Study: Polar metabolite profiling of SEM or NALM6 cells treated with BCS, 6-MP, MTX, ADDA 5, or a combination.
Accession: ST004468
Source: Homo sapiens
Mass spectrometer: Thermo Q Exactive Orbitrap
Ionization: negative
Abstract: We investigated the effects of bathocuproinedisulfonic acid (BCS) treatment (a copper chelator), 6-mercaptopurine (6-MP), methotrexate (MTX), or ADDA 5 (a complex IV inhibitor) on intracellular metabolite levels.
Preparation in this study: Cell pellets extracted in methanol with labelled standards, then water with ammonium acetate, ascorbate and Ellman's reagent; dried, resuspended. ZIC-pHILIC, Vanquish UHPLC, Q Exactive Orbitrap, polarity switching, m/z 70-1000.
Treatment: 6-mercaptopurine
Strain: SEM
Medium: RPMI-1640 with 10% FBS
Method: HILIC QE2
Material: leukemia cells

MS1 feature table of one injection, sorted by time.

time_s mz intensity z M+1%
512 229.036 1.8e5 - -
512 461.039 1.6e5 - -
512 312.010 1.5e5 - -
512 267.008 1.4e5 - -
512 391.069 1.3e5 - -
514 245.078 2.3e5 - -
514 297.006 1.6e5 - -
514 393.067 1.4e5 - -
514 235.046 1.3e6 1 3
514 375.998 5.0e5 1 12
514 333.027 3.9e5 - -
514 218.031 3.8e5 - -
514 216.994 3.4e5 - -
514 344.043 3.4e5 1 12
514 389.053 3.3e5 - -
514 189.022 3.0e5 - -
514 358.061 2.1e5 - -
514 253.057 1.9e5 - -
514 448.074 1.8e5 - -
514 491.049 1.7e5 - -
514 390.068 1.6e5 - -
514 236.078 1.5e5 - -
514 467.086 1.4e5 - -
514 360.039 1.4e5 - -
514 453.069 1.4e5 - -
514 447.059 1.4e5 - -
514 533.973 1.3e5 - -
514 395.009 1.3e5 - -
515 298.025 1.2e6 - -
515 313.018 6.0e5 1 12
515 362.042 1.8e6 - -
515 344.031 1.3e6 - -
515 249.025 1.2e6 - -
515 229.977 9.9e5 - -
515 390.049 9.3e5 1 33
515 127.005 9.3e5 - -
515 301.037 6.6e5 1 24
515 222.992 5.2e5 - -
515 358.039 3.9e5 - -
515 112.989 3.9e5 - -
515 217.036 3.8e5 - -
515 379.069 3.2e5 - -
515 378.049 2.8e5 - -
515 423.005 2.6e5 - -
515 435.059 2.3e5 - -
515 540.085 2.2e5 - -
515 439.074 2.2e5 - -
515 454.083 2.2e5 - -
515 513.093 2.2e5 - -
515 307.030 2.2e5 - -
515 393.049 2.1e5 - -
515 445.043 2.1e5 - -
515 309.082 2.0e5 - -
515 359.042 2.0e5 - -
515 347.043 2.0e5 - -
515 406.992 1.8e5 - -
515 273.042 1.8e5 - -
515 259.977 1.7e5 - -
515 332.031 1.6e5 - -
515 277.943 1.5e5 - -
517 182.989 1.4e6 - -
517 214.997 9.0e5 - -
517 283.987 4.1e5 - -
517 408.047 3.9e5 - -
517 140.984 3.5e5 - -
517 395.083 3.1e5 - -
517 466.084 3.1e5 - -
517 356.040 3.0e5 - -
517 297.023 2.9e5 - -
517 265.056 2.5e5 - -
517 264.073 2.5e5 - -
517 296.015 2.4e5 - -
517 304.068 2.4e5 - -
517 248.049 2.3e5 - -
517 73.029 1.9e5 - -
517 450.089 1.6e5 - -
518 145.027 1.4e6 - -
518 409.043 1.4e6 1 19
518 134.047 6.1e5 - -
518 378.037 5.5e5 - -
518 86.001 5.2e5 - -
518 361.022 4.3e5 - -
518 380.036 3.0e5 - -
518 305.015 2.5e5 - -
518 385.052 2.0e5 - -
518 333.063 1.9e5 - -
518 494.080 1.7e5 - -
518 425.003 1.6e5 - -
518 405.048 1.4e5 - -
518 422.062 1.4e5 - -
520 215.033 7.7e5 - -
520 226.013 4.9e5 - -
520 406.044 3.9e5 1 36
520 281.028 3.6e5 - -
520 506.981 3.4e5 - -
520 405.029 3.4e5 1 10
520 373.078 2.5e5 - -
520 210.983 2.5e5 - -
520 124.989 2.4e5 - -
520 324.066 2.2e5 - -
520 422.004 1.8e5 - -
520 236.078 1.6e5 - -
520 343.029 1.6e5 - -
520 404.045 1.6e5 - -
520 245.039 1.3e5 - -
520 403.033 1.3e5 - -
521 96.970 1.1e6 - -
521 512.089 2.3e5 - -
521 408.059 2.3e5 - -
521 339.046 2.1e5 - -
521 92.928 1.8e5 - -
521 273.062 1.7e5 - -
521 100.012 1.5e5 - -
521 423.059 1.4e5 - -
522 401.066 5.9e5 1 15
523 208.986 6.6e5 - -
523 98.967 4.7e5 - -
523 293.040 3.5e5 - -
523 244.023 2.8e5 - -
523 515.089 2.7e5 1 32
523 244.046 2.2e5 - -
523 228.010 2.2e5 - -
523 398.058 1.7e5 - -
523 286.003 1.4e5 - -
524 400.068 1.8e5 - -
524 231.052 1.2e6 - -
524 118.052 7.7e5 - -
524 123.021 4.1e5 - -
524 308.099 3.6e5 1 18
524 237.062 2.8e5 - -
524 217.030 2.7e5 - -
524 371.047 2.3e5 - -
524 114.021 2.2e5 - -
524 138.003 2.1e5 - -
524 220.047 1.9e5 - -
524 139.024 1.8e5 - -
524 292.087 1.5e5 - -
526 96.970 7.4e5 - -
526 423.090 6.1e5 1 22
526 393.079 3.4e5 1 17
526 440.152 2.2e5 - -
526 292.074 2.0e5 - -
526 325.042 1.8e5 - -
526 174.013 1.7e5 - -
526 318.052 1.4e5 - -
526 487.095 1.3e5 - -
527 364.057 2.0e6 - -
527 375.086 5.8e5 1 29
527 179.021 5.5e5 - -
527 242.080 5.4e5 1 5
527 139.053 4.4e5 - -
527 123.063 3.8e5 - -
527 432.061 2.3e5 1 29
527 395.064 2.0e5 - -
527 165.021 1.7e5 - -
527 183.042 1.4e5 - -
527 158.047 1.3e5 - -
527 402.117 1.3e5 - -
528 362.042 1.6e6 - -
528 351.038 9.5e5 - -
528 381.049 8.2e5 - -
528 380.065 7.2e5 - -
528 308.067 7.2e5 - -
528 306.053 6.8e5 - -
528 439.149 6.7e5 - -
528 336.063 6.0e5 - -
528 290.100 5.5e5 - -
528 291.054 5.5e5 - -
528 279.053 4.4e5 - -
528 319.048 4.2e5 - -
528 275.013 4.0e5 - -
528 350.042 2.3e5 - -
528 380.051 2.2e5 - -
528 378.049 2.1e5 - -
528 362.054 2.0e5 - -
528 223.000 1.8e5 - -
528 349.998 1.8e5 1 16
528 263.059 1.5e5 - -
529 305.052 1.2e6 - -
529 234.062 8.3e5 1 8
529 211.002 5.6e5 - -
529 391.089 5.1e5 1 12
529 155.001 2.6e5 - -
529 137.026 2.6e5 - -
529 139.986 2.6e5 - -
529 374.089 2.0e5 - -
529 219.071 1.4e5 - -
529 294.070 1.3e5 - -
529 397.080 1.3e5 - -
530 260.993 4.5e5 - -
530 586.993 3.8e5 - -
530 229.987 3.4e5 - -
530 276.987 3.2e5 - -
530 426.938 3.1e5 - -
530 130.052 2.1e6 1 6
530 353.054 1.2e6 1 12
530 75.009 1.2e6 - -
530 215.057 7.4e5 - -
530 369.085 6.1e5 - -
530 144.969 4.2e5 - -
